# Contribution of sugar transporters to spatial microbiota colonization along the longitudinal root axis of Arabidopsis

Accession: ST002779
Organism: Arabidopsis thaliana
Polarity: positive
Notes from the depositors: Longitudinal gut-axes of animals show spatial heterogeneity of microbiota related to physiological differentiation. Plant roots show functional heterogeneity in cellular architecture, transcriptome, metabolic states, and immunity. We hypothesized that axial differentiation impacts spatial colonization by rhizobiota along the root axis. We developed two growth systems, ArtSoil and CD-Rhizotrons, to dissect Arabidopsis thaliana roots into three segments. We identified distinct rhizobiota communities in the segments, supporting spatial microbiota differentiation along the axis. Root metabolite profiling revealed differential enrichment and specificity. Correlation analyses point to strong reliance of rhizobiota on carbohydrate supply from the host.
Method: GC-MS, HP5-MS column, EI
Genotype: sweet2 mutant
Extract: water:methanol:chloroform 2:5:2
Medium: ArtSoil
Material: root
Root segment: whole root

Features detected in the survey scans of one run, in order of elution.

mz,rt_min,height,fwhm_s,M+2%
146.1,23.52,3.9e3,2,-
197.1,23.52,3.8e3,3,-
344.2,23.52,3.5e3,2,-
201.1,23.52,3.5e3,2,-
469.4,23.52,3.4e3,2,-
241.2,23.52,3.3e3,2,-
175.1,23.52,3.3e3,2,-
214.1,23.52,3.0e3,2,-
144.1,23.52,2.8e3,2,-
273.1,23.52,2.4e3,2,-
295.2,23.52,2.4e3,2,-
345.2,23.52,2.2e3,2,-
484.5,23.52,2.1e4,2,12
213.1,23.52,9.0e3,2,-
215.1,23.52,6.7e3,2,-
130.0,23.52,6.0e3,3,-
271.2,23.52,5.5e3,2,-
157.0,23.52,5.4e3,2,-
254.1,23.52,5.2e3,4,-
185.1,23.52,4.5e3,2,-
187.1,23.52,3.7e3,2,-
137.1,23.52,3.7e3,3,-
169.1,23.52,3.4e3,3,-
227.1,23.52,3.3e3,2,-
132.0,23.52,3.2e3,3,-
229.1,23.52,3.1e3,2,-
156.0,23.52,2.8e3,4,-
295.1,23.52,2.2e3,2,-
82.1,23.53,3.2e3,3,-
315.0,23.64,2.9e3,9,-
243.1,23.67,3.7e3,3,-
393.2,23.67,1.5e4,2,-
321.1,23.67,8.5e3,2,15
169.0,23.67,4.9e3,3,-
271.1,23.67,3.9e3,2,-
305.1,23.67,2.5e3,4,-
320.0,23.67,2.4e3,2,-
361.2,23.68,9.7e3,2,-
394.2,23.68,6.9e3,2,-
232.1,23.68,5.4e3,3,-
362.2,23.68,4.1e3,2,-
395.1,23.68,3.3e3,2,15
450.2,23.68,1.0e4,2,25
219.0,23.68,3.9e3,5,-
342.0,23.70,4.5e3,3,-
341.0,23.70,1.1e4,3,-
267.0,23.70,6.9e3,4,-
369.1,23.70,5.7e3,3,-
429.1,23.71,2.1e4,3,-
295.1,23.71,1.2e4,3,23
430.1,23.71,9.8e3,3,-
431.1,23.71,6.9e3,3,-
504.1,23.71,4.5e3,2,-
415.0,23.71,3.9e3,3,-
324.9,23.71,2.5e3,4,-
279.0,23.71,2.4e3,2,-
282.0,23.71,1.1e4,3,-
503.1,23.71,8.0e3,3,-
400.9,23.71,3.3e3,3,-
505.1,23.71,3.3e3,3,16
370.1,23.71,2.8e3,3,-
186.1,23.92,4.5e3,2,-
167.1,23.92,3.3e3,2,-
84.1,23.92,3.0e3,3,-
232.1,23.92,3.0e3,3,-
180.0,23.92,2.4e3,2,-
97.1,23.92,2.1e4,2,-
146.1,23.92,1.9e4,2,-
148.1,23.92,1.9e4,3,-
155.1,23.92,1.9e4,2,-
177.1,23.92,1.8e4,2,-
189.1,23.92,1.7e4,2,-
201.1,23.92,1.5e4,2,-
162.1,23.92,1.3e4,2,-
261.2,23.92,1.1e4,2,10
125.1,23.92,1.1e4,2,-
158.1,23.92,1.1e4,2,-
144.1,23.92,1.1e4,2,-
99.1,23.92,1.1e4,2,-
274.2,23.92,9.0e3,2,-
283.2,23.92,8.4e3,3,28
136.1,23.92,8.2e3,2,-
228.1,23.92,8.1e3,2,-
94.1,23.92,8.1e3,2,-
231.2,23.92,7.7e3,2,-
115.0,23.92,7.6e3,3,-
204.1,23.92,6.9e3,3,-
234.2,23.92,6.6e3,2,-
235.2,23.92,6.5e3,2,18
181.1,23.92,5.8e3,3,-
195.1,23.92,5.4e3,3,-
216.2,23.92,5.4e3,2,-
183.1,23.92,5.0e3,2,-
178.1,23.92,4.7e3,3,-
142.1,23.92,4.3e3,2,-
301.2,23.92,3.9e3,2,-
248.2,23.92,3.9e3,2,-
239.1,23.92,3.6e3,2,-
243.1,23.92,3.3e3,2,-
250.1,23.92,3.3e3,2,-
